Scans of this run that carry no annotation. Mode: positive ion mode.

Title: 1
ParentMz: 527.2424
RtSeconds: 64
peak_mz: [191.0386, 194.1246, 268.0135, 331.2794, 347.0913, 347.1249, 353.0918, 365.1051, 444.1341, 524.1629]
intensity: [22, 20, 22, 20, 34, 32, 20, 100, 20, 20]

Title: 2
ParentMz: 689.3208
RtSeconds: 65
peak_mz: [180.0829, 264.0598, 275.9992, 281.0644, 306.0078, 347.0936, 353.0780, 494.2739, 515.1256, 527.1545]
intensity: [84, 67, 79, 68, 68, 100, 66, 76, 68, 98]

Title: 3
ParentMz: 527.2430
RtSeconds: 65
peak_mz: [197.0694, 203.0544, 305.0797, 344.0899, 347.0972, 353.0904, 365.1057, 381.0952, 409.0702, 525.2295]
intensity: [28, 44, 29, 28, 76, 46, 100, 33, 27, 27]

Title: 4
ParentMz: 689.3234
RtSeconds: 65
peak_mz: [153.0706, 182.0351, 182.0810, 325.1166, 353.1005, 509.1496, 527.1548, 528.1617, 529.1501, 600.2876]
intensity: [42, 89, 59, 48, 42, 78, 100, 80, 46, 43]

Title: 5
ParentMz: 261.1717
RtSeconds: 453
peak_mz: [102.0285, 109.0402, 170.0705, 172.9557, 177.0258, 177.9830, 178.9641, 200.0630, 240.9468, 259.1482]
intensity: [60, 47, 61, 50, 49, 54, 48, 49, 48, 100]

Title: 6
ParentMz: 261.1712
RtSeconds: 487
peak_mz: [95.0847, 134.0136, 144.8475, 147.0957, 201.9559, 205.1104, 210.2239, 215.7948, 226.1246, 259.1650]
intensity: [77, 98, 78, 88, 80, 93, 87, 100, 88, 80]

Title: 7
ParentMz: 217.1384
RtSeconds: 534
peak_mz: [94.0246, 108.1280, 162.9906, 169.0318, 172.1405, 172.9798, 176.9707, 180.1353, 198.0110, 214.9196]
intensity: [42, 42, 51, 100, 49, 56, 44, 46, 46, 64]

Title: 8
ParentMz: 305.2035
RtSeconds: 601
peak_mz: [67.8879, 152.9340, 153.0497, 180.8838, 237.9599, 241.1233, 245.8974, 263.9030, 281.9130, 284.9604]
intensity: [58, 66, 65, 66, 75, 58, 67, 100, 66, 60]

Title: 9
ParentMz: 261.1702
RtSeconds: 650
peak_mz: [128.1631, 181.7845, 189.0085, 193.0492, 200.1227, 219.9023, 232.1325, 237.1933, 258.2443]
intensity: [61, 98, 75, 91, 67, 83, 68, 61, 100]

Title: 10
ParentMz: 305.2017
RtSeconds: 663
peak_mz: [62.8902, 122.0828, 209.1092, 226.8231, 232.9364, 241.9521, 245.8933, 247.0744, 257.8890, 263.9034]
intensity: [59, 100, 60, 65, 72, 72, 75, 65, 59, 79]

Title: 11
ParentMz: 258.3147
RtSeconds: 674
peak_mz: [121.1049, 122.0595, 139.1166, 163.1455, 189.8630, 213.1608, 213.9140, 215.9194, 239.0480, 240.1971]
intensity: [92, 85, 100, 80, 83, 88, 85, 80, 83, 76]

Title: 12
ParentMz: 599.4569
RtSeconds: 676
peak_mz: [175.1434, 249.9896, 299.2637, 301.1118, 310.2705, 311.2728, 312.2631]
intensity: [3, 3, 5, 6, 100, 28, 3]

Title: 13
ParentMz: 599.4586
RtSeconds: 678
peak_mz: [283.1021, 299.2566, 300.2600, 301.1160, 310.2715, 311.2748, 312.2696]
intensity: [6, 16, 7, 4, 100, 28, 5]

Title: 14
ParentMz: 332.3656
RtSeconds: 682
peak_mz: [102.0912, 121.0984, 221.8544, 241.2410, 267.1956, 269.1053, 270.2818, 271.2838, 272.2749, 314.2986]
intensity: [29, 29, 31, 27, 28, 26, 100, 40, 28, 32]

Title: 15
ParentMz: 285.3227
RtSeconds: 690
peak_mz: [100.0753, 101.0781, 102.0871, 153.1236, 188.1939, 217.1074, 226.9643, 268.2622, 268.3138, 269.2664]
intensity: [11, 7, 8, 5, 5, 6, 6, 100, 6, 23]

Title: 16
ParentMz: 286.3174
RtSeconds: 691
peak_mz: [100.0746, 268.2630, 269.2667, 270.2697]
intensity: [4, 100, 23, 3]

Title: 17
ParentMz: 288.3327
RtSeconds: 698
peak_mz: [140.0621, 144.0398, 183.1261, 189.8661, 194.7787, 216.7531, 245.0022, 260.1188, 268.2617, 286.2765]
intensity: [44, 34, 47, 35, 34, 38, 36, 40, 100, 92]

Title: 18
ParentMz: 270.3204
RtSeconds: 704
peak_mz: [139.0744, 150.9641, 158.9619, 184.9266, 185.9239, 210.0574, 217.0283, 252.9625, 254.9542, 267.1337]
intensity: [50, 46, 44, 52, 44, 49, 51, 55, 100, 42]

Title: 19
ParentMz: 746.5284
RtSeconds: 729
peak_mz: [102.0548, 115.0892, 184.1673, 563.2928, 574.2855, 743.3983, 743.8998, 744.4006, 744.8440, 744.9012]
intensity: [16, 12, 12, 12, 12, 100, 85, 43, 14, 41]

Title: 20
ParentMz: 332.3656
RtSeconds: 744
peak_mz: [89.9101, 140.9256, 191.9312, 244.9712, 252.2665, 265.0661, 277.3395, 284.2943, 285.2946, 330.3033]
intensity: [30, 29, 28, 24, 22, 25, 22, 100, 39, 30]

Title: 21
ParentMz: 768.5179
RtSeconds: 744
peak_mz: [283.1231, 365.1577, 531.8787, 683.3002, 695.3757, 750.3811, 756.3705, 764.9199, 765.8868, 766.3962]
intensity: [36, 35, 36, 37, 37, 64, 35, 54, 100, 81]

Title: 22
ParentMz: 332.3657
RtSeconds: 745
peak_mz: [118.0841, 166.0746, 250.1409, 270.2823, 284.0547, 284.2965, 285.2925, 286.3018, 296.1247, 319.1950]
intensity: [21, 20, 20, 21, 23, 100, 23, 21, 20, 21]

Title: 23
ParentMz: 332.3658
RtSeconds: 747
peak_mz: [122.0774, 132.8741, 147.8627, 149.1311, 196.0586, 236.9822, 275.1299, 284.2934, 285.2969, 330.3174]
intensity: [42, 31, 29, 24, 28, 27, 27, 100, 38, 29]

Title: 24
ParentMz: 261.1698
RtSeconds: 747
peak_mz: [179.0740, 197.8769, 206.0818, 208.0751, 217.0815, 217.8651, 227.0307, 235.0804, 259.2780]
intensity: [65, 100, 86, 64, 86, 70, 62, 71, 62]

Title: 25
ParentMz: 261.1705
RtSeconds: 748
peak_mz: [93.9899, 121.8663, 142.9503, 146.9662, 156.1331, 179.0926, 181.0635, 188.9348, 190.1404, 240.7870]
intensity: [89, 100, 88, 82, 96, 84, 82, 98, 82, 98]

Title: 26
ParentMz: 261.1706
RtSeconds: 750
peak_mz: [123.1196, 133.0622, 184.8807, 184.9700, 219.0945, 223.8957, 227.1054, 243.2607, 246.8497, 253.8529]
intensity: [97, 93, 97, 93, 95, 98, 97, 100, 95, 95]

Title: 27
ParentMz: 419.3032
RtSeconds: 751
peak_mz: [184.0994, 217.2395, 236.9726, 244.0310, 282.8815, 286.9665, 330.2652, 351.8818, 403.2300, 411.0163]
intensity: [77, 62, 88, 62, 61, 95, 100, 87, 72, 61]

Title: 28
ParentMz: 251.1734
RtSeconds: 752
peak_mz: [128.9530, 140.9609, 161.9532, 168.0656, 192.9167, 196.1282, 203.9360, 209.1644, 228.0903, 231.7387]
intensity: [80, 76, 82, 100, 77, 100, 89, 79, 80, 94]

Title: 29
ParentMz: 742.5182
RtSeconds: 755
peak_mz: [136.0751, 198.1233, 226.1189, 390.1899, 398.2896, 480.7366, 688.3717, 737.4169, 739.4152, 739.9135]
intensity: [43, 30, 36, 25, 51, 25, 25, 25, 57, 100]

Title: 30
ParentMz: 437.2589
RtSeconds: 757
peak_mz: [78.0146, 125.1082, 149.1357, 201.1233, 217.1192, 229.0770, 357.3571, 373.7370, 434.2574, 435.2287]
intensity: [62, 65, 67, 70, 67, 84, 70, 65, 64, 100]

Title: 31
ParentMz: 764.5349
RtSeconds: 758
peak_mz: [167.1405, 268.2671, 437.1886, 565.7798, 655.2969, 715.9398, 735.3628, 760.3904, 760.9337, 761.4346]
intensity: [53, 58, 65, 50, 51, 49, 49, 82, 100, 75]

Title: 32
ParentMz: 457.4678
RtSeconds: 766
peak_mz: [83.9235, 116.0684, 123.1175, 377.8311, 380.3094, 399.3159, 408.1654, 413.7491, 417.8967, 455.7267]
intensity: [52, 100, 49, 49, 46, 47, 51, 44, 44, 49]

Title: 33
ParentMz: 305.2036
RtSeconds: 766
peak_mz: [137.0636, 176.8916, 221.1292, 237.0405, 237.8716, 261.1472, 263.9107, 264.9107, 303.1353, 303.2288]
intensity: [100, 81, 65, 83, 72, 83, 76, 80, 80, 76]

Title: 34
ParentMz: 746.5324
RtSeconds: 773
peak_mz: [249.1668, 350.9089, 389.1881, 437.1945, 508.2436, 623.8782, 742.4139, 742.9109, 743.4109, 744.4188]
intensity: [20, 20, 20, 30, 19, 22, 66, 100, 30, 36]

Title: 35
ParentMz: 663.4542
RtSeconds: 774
peak_mz: [365.1072, 421.1288, 437.1946, 439.2055, 451.2971, 502.3207, 513.1268, 565.2820, 587.2578, 655.4649]
intensity: [33, 26, 100, 27, 31, 31, 27, 30, 29, 28]

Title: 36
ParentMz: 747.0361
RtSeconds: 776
peak_mz: [198.1219, 437.1869, 504.3448, 566.2770, 712.3239, 742.9129, 743.4125, 743.9042, 744.4118, 745.4299]
intensity: [44, 43, 40, 33, 34, 100, 49, 40, 47, 71]

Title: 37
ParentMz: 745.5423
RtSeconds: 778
peak_mz: [115.0857, 226.1207, 368.2792, 557.2706, 558.2641, 738.4413, 738.9084, 742.3992, 742.9026, 743.4138]
intensity: [27, 35, 36, 26, 36, 45, 29, 100, 86, 52]

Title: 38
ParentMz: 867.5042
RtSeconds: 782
peak_mz: [437.1927, 453.1663, 454.1717, 455.1727, 456.1729, 864.9870]
intensity: [6, 100, 23, 15, 3, 3]

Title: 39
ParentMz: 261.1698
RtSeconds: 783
peak_mz: [121.9014, 157.1943, 160.9947, 161.1210, 187.1010, 189.8605, 190.8738, 259.1183, 259.1728]
intensity: [66, 100, 72, 88, 79, 71, 64, 95, 67]

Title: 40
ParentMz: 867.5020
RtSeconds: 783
peak_mz: [453.1677, 454.1698, 455.1679]
intensity: [100, 23, 15]

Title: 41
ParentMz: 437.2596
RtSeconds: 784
peak_mz: [216.0610, 268.2591, 299.2578, 300.2580, 421.3606]
intensity: [5, 5, 100, 9, 4]

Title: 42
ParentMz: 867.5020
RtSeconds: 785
peak_mz: [453.1679, 454.1698, 455.1672]
intensity: [100, 33, 12]

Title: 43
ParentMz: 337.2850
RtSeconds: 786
peak_mz: [109.9320, 127.0459, 191.9340, 222.9203, 239.1612, 270.9797, 293.2039, 317.1220, 335.1556, 335.2103]
intensity: [51, 54, 50, 63, 100, 49, 50, 49, 49, 58]

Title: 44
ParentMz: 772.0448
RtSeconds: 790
peak_mz: [444.2224, 501.2187, 557.2595, 557.7509, 565.7690, 664.2071, 748.8408, 762.8973, 767.4115, 770.4336]
intensity: [64, 64, 100, 58, 58, 59, 58, 84, 59, 62]

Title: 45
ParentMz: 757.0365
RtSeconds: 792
peak_mz: [115.0864, 226.1148, 231.0909, 247.1096, 282.2762, 412.2992, 526.3779, 726.8772, 754.4273, 754.9259]
intensity: [100, 82, 94, 66, 87, 69, 78, 65, 79, 89]

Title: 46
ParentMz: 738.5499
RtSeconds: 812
peak_mz: [249.1600, 302.1243, 319.1916, 324.9778, 437.1950, 438.1962, 445.2091, 538.7858, 552.7570, 729.9391]
intensity: [9, 8, 8, 8, 100, 46, 9, 10, 8, 12]

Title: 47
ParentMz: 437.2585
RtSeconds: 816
peak_mz: [164.0673, 184.8905, 190.0827, 289.1894, 303.1194, 376.4007, 384.1938, 414.2143, 421.3582, 423.3985]
intensity: [56, 56, 71, 64, 94, 65, 60, 56, 100, 67]

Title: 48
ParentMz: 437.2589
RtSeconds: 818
peak_mz: [144.9131, 265.2497, 318.1330, 340.1366, 357.3590, 374.1228, 380.3267, 408.7770, 415.4310, 423.3214]
intensity: [83, 73, 78, 73, 75, 83, 85, 86, 100, 73]

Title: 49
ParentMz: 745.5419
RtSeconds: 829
peak_mz: [115.0874, 134.9308, 177.1141, 200.9546, 398.2787, 512.3600, 580.8574, 672.8842, 739.2120, 743.3788]
intensity: [39, 42, 41, 46, 48, 100, 39, 41, 45, 52]

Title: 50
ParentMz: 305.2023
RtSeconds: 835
peak_mz: [62.9663, 87.0591, 135.9731, 191.0364, 227.8834, 232.2237, 262.8548, 276.2439, 302.9104, 303.1344]
intensity: [31, 27, 39, 35, 29, 28, 29, 44, 30, 100]

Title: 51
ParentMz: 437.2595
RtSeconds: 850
peak_mz: [133.9871, 184.8895, 197.7682, 222.1518, 270.2797, 303.1220, 322.9116, 405.7012, 430.1095, 435.6913]
intensity: [55, 56, 70, 100, 58, 58, 52, 56, 55, 56]

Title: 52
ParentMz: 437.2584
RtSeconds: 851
peak_mz: [121.1031, 183.0159, 191.1353, 229.8734, 302.9102, 331.1732, 374.2113, 381.3263, 421.3630, 423.3528]
intensity: [93, 100, 78, 80, 86, 90, 80, 88, 98, 86]

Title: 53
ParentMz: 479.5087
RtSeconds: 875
peak_mz: [215.9542, 226.1381, 307.1263, 321.3213, 322.3499, 363.0882, 371.0190, 428.1382, 461.4281, 476.3223]
intensity: [25, 29, 24, 42, 24, 25, 31, 31, 100, 26]

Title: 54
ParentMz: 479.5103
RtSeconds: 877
peak_mz: [155.0087, 166.0823, 173.0794, 208.9400, 321.3221, 322.6604, 377.2238, 461.4279, 462.4350, 477.0909]
intensity: [54, 64, 50, 56, 100, 57, 52, 98, 86, 52]

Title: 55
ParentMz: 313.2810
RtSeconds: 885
peak_mz: [126.8600, 171.0044, 179.8234, 185.8051, 199.2261, 224.0541, 253.0107, 262.2453, 284.9884, 311.1857]
intensity: [83, 100, 61, 70, 60, 61, 70, 62, 60, 66]

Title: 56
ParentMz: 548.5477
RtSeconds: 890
peak_mz: [97.1003, 219.1729, 220.1769, 228.8240, 270.2779, 271.2818, 448.2114, 483.7204, 526.2241, 546.4312]
intensity: [15, 92, 21, 14, 100, 35, 14, 14, 14, 20]

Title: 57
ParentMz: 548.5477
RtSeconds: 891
peak_mz: [163.1560, 219.1733, 220.1792, 226.2546, 232.8550, 270.2785, 271.2814, 287.9217, 412.8385, 535.2205]
intensity: [12, 100, 17, 16, 10, 89, 41, 10, 10, 11]

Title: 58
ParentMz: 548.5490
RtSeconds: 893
peak_mz: [96.9340, 102.0894, 188.8340, 219.1730, 269.3380, 270.2790, 271.2822, 288.2905, 379.1519, 546.3101]
intensity: [11, 18, 11, 55, 13, 100, 19, 18, 11, 12]

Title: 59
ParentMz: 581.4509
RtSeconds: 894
peak_mz: [226.9509, 232.0938, 309.9932, 337.1410, 430.4228, 495.5505, 500.1465, 533.0504, 574.3049, 578.3877]
intensity: [56, 63, 53, 100, 67, 56, 56, 59, 55, 55]

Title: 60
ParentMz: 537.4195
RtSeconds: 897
peak_mz: [157.0922, 171.0720, 199.1192, 281.9123, 287.1526, 312.2079, 334.8098, 353.1231, 404.0027, 518.1985]
intensity: [63, 69, 61, 69, 100, 64, 60, 68, 84, 63]

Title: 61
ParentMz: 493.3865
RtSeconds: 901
peak_mz: [48.9575, 95.0835, 112.0499, 129.9837, 157.0800, 171.0717, 305.1350, 489.0862, 490.2532, 491.5364]
intensity: [73, 61, 63, 90, 84, 100, 73, 70, 61, 63]

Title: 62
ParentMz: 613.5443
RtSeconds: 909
peak_mz: [98.0955, 187.1068, 255.2394, 301.2505, 327.2292, 328.2352, 398.3028, 426.2928, 427.2968, 443.3270]
intensity: [8, 14, 12, 9, 48, 8, 19, 100, 34, 14]

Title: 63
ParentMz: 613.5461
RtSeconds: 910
peak_mz: [161.1291, 187.1084, 327.2266, 328.2335, 398.2995, 399.3045, 426.2960, 427.2996, 428.3097, 443.3148]
intensity: [8, 12, 69, 22, 17, 9, 100, 27, 9, 10]

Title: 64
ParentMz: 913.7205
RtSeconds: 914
peak_mz: [153.0159, 265.9683, 337.1377, 388.2628, 427.2827, 487.2965, 597.3295, 619.3936, 644.9978, 866.0085]
intensity: [83, 65, 80, 100, 58, 60, 60, 65, 58, 68]

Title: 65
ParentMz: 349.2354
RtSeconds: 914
peak_mz: [145.0715, 265.8677, 283.0199, 309.3211, 315.2400, 326.2030, 347.1785, 347.2593]
intensity: [63, 68, 69, 59, 62, 68, 100, 61]

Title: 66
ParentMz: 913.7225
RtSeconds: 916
peak_mz: [203.0565, 242.9265, 317.2645, 498.8927, 777.3365, 781.3702, 781.9711, 893.9026, 909.6684, 912.0289]
intensity: [78, 80, 84, 82, 82, 78, 86, 100, 82, 88]

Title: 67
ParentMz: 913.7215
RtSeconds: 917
peak_mz: [159.0617, 200.9209, 226.9562, 267.9518, 369.2658, 371.1766, 708.9884, 815.0770, 864.8549, 866.7347]
intensity: [62, 56, 100, 55, 67, 61, 66, 59, 54, 56]

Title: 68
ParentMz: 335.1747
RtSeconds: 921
peak_mz: [105.0605, 177.1615, 204.1122, 225.0825, 261.7229, 283.7930, 298.8087, 319.2304, 332.9655, 333.2520]
intensity: [72, 69, 81, 69, 69, 73, 70, 100, 84, 73]

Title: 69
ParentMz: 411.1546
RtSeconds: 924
peak_mz: [137.1324, 230.2747, 310.2590, 315.1508, 324.1600, 367.8665, 395.7048, 408.3040, 409.2733, 411.1527]
intensity: [56, 54, 54, 100, 57, 56, 72, 63, 64, 74]

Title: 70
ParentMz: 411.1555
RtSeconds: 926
peak_mz: [100.0724, 123.0888, 174.8303, 195.0150, 275.9062, 337.0674, 338.1462, 395.2924, 398.0164, 401.7574]
intensity: [90, 87, 76, 100, 75, 96, 79, 100, 81, 78]

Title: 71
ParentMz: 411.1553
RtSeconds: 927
peak_mz: [406.0300]
intensity: [100]

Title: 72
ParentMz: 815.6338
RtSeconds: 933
peak_mz: [150.1295, 226.1772, 321.2076, 465.2079, 537.3923, 539.3872, 756.9518, 770.1226, 781.2470, 807.4465]
intensity: [69, 69, 88, 72, 74, 72, 71, 74, 72, 100]

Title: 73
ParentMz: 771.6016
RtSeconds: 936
peak_mz: [102.0532, 226.9497, 490.1777, 566.8900, 568.1259, 595.3167, 633.5093, 724.2560, 765.0054, 765.6441]
intensity: [51, 100, 46, 44, 43, 43, 54, 45, 45, 46]

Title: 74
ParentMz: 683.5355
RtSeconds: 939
peak_mz: [283.2307, 292.9216, 355.0559, 450.4152, 459.9304, 475.1464, 546.1614, 598.6529, 600.0464, 618.3782]
intensity: [77, 87, 71, 75, 80, 80, 70, 100, 68, 68]

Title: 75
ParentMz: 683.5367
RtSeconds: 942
peak_mz: [78.0042, 156.0760, 171.1031, 371.1836, 435.2169, 470.9339, 495.3284, 563.5003, 597.3055, 680.4822]
intensity: [50, 51, 67, 58, 51, 56, 51, 48, 71, 100]

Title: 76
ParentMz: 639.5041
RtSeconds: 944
peak_mz: [315.2604, 336.1582, 425.1286, 495.4555, 553.2932, 616.5027, 629.4775, 636.9244, 637.4492, 637.5021]
intensity: [41, 40, 51, 74, 100, 40, 40, 47, 45, 55]

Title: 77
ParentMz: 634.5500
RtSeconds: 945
peak_mz: [135.0000, 177.1139, 283.7730, 301.1356, 313.2881, 323.2255, 492.3208, 496.4273, 499.9098, 607.2574]
intensity: [80, 75, 100, 73, 98, 86, 92, 75, 73, 75]

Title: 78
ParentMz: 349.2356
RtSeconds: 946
peak_mz: [73.9197, 117.0701, 193.9299, 207.8513, 230.0786, 306.8891, 346.3492, 347.2011, 347.2556]
intensity: [100, 81, 85, 91, 66, 81, 75, 55, 79]

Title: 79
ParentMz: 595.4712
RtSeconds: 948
peak_mz: [127.0353, 171.0590, 183.9996, 184.8888, 213.1058, 226.9465, 474.0177, 509.2679, 510.1468, 580.8945]
intensity: [82, 80, 80, 89, 86, 100, 85, 97, 78, 78]

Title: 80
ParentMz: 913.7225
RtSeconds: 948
peak_mz: [390.3033, 412.7978, 478.7525, 482.1944, 494.2697, 501.7533, 599.9423, 722.7722, 745.6851, 850.2240]
intensity: [69, 78, 62, 64, 100, 81, 81, 89, 62, 73]

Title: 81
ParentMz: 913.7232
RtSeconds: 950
peak_mz: [226.9499, 375.0627, 563.2692, 572.2936, 614.8292, 653.7094, 751.5163, 798.6703, 848.7521, 867.1143]
intensity: [100, 52, 49, 90, 53, 51, 49, 53, 56, 54]

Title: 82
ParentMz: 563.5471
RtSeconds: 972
peak_mz: [226.9492, 299.2529, 362.9355, 371.1835, 425.7404, 449.6629, 457.3297, 491.5352, 532.7877, 561.3901]
intensity: [71, 35, 32, 38, 37, 38, 39, 49, 35, 100]

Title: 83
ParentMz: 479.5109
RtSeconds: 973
peak_mz: [163.9251, 225.1454, 226.1504, 321.3270, 421.3569, 422.3680, 423.3714, 461.4321, 462.4303, 476.3056]
intensity: [24, 33, 28, 50, 28, 41, 31, 100, 40, 26]

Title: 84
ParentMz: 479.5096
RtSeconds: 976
peak_mz: [125.1077, 188.9675, 225.1384, 388.2418, 421.3575, 422.3558, 449.3501, 461.4297, 462.4319, 477.3426]
intensity: [40, 14, 16, 18, 14, 15, 15, 100, 50, 16]

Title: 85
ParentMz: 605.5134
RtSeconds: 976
peak_mz: [158.9607, 173.0788, 186.0895, 226.9434, 237.1627, 327.2270, 361.2089, 553.2757, 587.5665, 603.2664]
intensity: [44, 100, 42, 42, 41, 43, 47, 44, 46, 50]

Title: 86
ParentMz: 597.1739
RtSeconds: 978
peak_mz: [308.2673, 349.2103, 434.4983, 447.2937, 531.0842, 544.8397, 548.1429, 553.5847, 563.4665, 595.3693]
intensity: [57, 43, 43, 57, 48, 52, 54, 49, 46, 100]

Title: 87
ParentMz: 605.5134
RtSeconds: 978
peak_mz: [153.9622, 173.0777, 183.1071, 184.8876, 282.2661, 327.1227, 428.8335, 488.1738, 491.2920, 603.5402]
intensity: [46, 100, 43, 43, 51, 44, 47, 45, 51, 47]

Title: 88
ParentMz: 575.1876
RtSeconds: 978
peak_mz: [215.0305, 233.0431, 285.0649, 300.0518, 405.0165, 419.0965, 420.0978, 443.2998, 481.0524, 556.1021]
intensity: [72, 71, 68, 82, 74, 100, 87, 68, 69, 68]

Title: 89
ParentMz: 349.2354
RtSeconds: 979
peak_mz: [121.1051, 214.9578, 281.9053, 287.0916, 289.7482, 309.0543, 311.0096]
intensity: [86, 93, 93, 98, 98, 86, 100]

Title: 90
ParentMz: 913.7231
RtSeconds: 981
peak_mz: [226.9527, 359.3017, 374.8889, 511.1187, 597.0817, 685.4241, 702.8635, 713.2431, 729.5785, 741.2686]
intensity: [76, 94, 94, 75, 100, 80, 75, 80, 88, 100]

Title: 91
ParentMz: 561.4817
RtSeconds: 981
peak_mz: [149.0217, 266.9227, 287.1389, 349.1771, 409.1670, 492.1398, 508.2027, 511.8703, 533.8356, 559.3729]
intensity: [75, 67, 85, 69, 100, 76, 69, 69, 89, 80]

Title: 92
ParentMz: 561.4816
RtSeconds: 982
peak_mz: [163.1129, 275.0574, 339.6631, 350.3908, 441.0825, 451.2555, 469.8549, 502.8245, 542.7706, 558.8284]
intensity: [76, 69, 76, 78, 93, 71, 90, 100, 95, 80]

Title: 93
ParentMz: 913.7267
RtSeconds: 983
peak_mz: [158.9686, 226.9439, 250.1758, 306.8996, 309.2155, 376.3174, 472.9013, 563.4754, 571.3132, 659.3340]
intensity: [90, 100, 87, 74, 87, 77, 82, 82, 79, 74]

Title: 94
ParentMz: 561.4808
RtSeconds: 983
peak_mz: [128.9622, 233.0922, 244.0937, 299.2566, 303.1249, 305.7710, 314.8580, 373.1803, 545.5284, 559.4403]
intensity: [80, 84, 86, 82, 100, 80, 84, 98, 76, 76]

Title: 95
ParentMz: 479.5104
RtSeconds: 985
peak_mz: [97.0455, 123.9845, 125.1075, 154.9639, 420.7040, 421.3554, 461.4254, 462.4320, 476.3822, 477.3233]
intensity: [24, 24, 37, 23, 26, 22, 100, 56, 22, 40]

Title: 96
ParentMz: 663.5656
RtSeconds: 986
peak_mz: [323.2313, 351.2620, 377.2419, 465.3029, 466.3015, 479.3130, 493.3336, 494.3399, 495.3410, 521.4547]
intensity: [27, 23, 25, 63, 34, 30, 100, 70, 22, 34]

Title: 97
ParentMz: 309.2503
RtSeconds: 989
peak_mz: [144.1378, 149.0226, 156.1506, 186.1603, 198.0869, 209.0810, 221.1534, 221.9644, 284.2986, 307.1594]
intensity: [34, 100, 32, 42, 35, 32, 31, 31, 67, 44]

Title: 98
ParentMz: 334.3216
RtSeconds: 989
peak_mz: [166.9812, 197.9693, 205.1913, 219.1772, 226.2516, 235.0529, 334.3217]
intensity: [70, 77, 58, 67, 100, 80, 60]

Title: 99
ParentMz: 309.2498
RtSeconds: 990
peak_mz: [123.1108, 149.0226, 174.7829, 266.2858, 284.2987, 294.2834, 299.7213, 305.1570, 307.1774, 307.2607]
intensity: [22, 35, 22, 27, 65, 32, 23, 100, 39, 28]

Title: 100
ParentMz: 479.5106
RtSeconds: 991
peak_mz: [125.1062, 225.1435, 421.3634, 422.3633, 423.3765, 441.2968, 461.4265, 462.4270, 463.4362, 477.3140]
intensity: [31, 59, 33, 36, 52, 31, 61, 78, 34, 100]

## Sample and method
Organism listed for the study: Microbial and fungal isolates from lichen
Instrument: maXis
Preparation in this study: Agar plugs extracted with 4:1 ethyl acetate-methanol plus 0.1% TFA, sonicated, dried, resuspended in acetonitrile; UHPLC Kinetex C18 with water/acetonitrile formic acid gradient, maXis Q-TOF, ESI positive, data-dependent MS/MS.
Material: agar culture extract
Title: Lichen isolates
Repository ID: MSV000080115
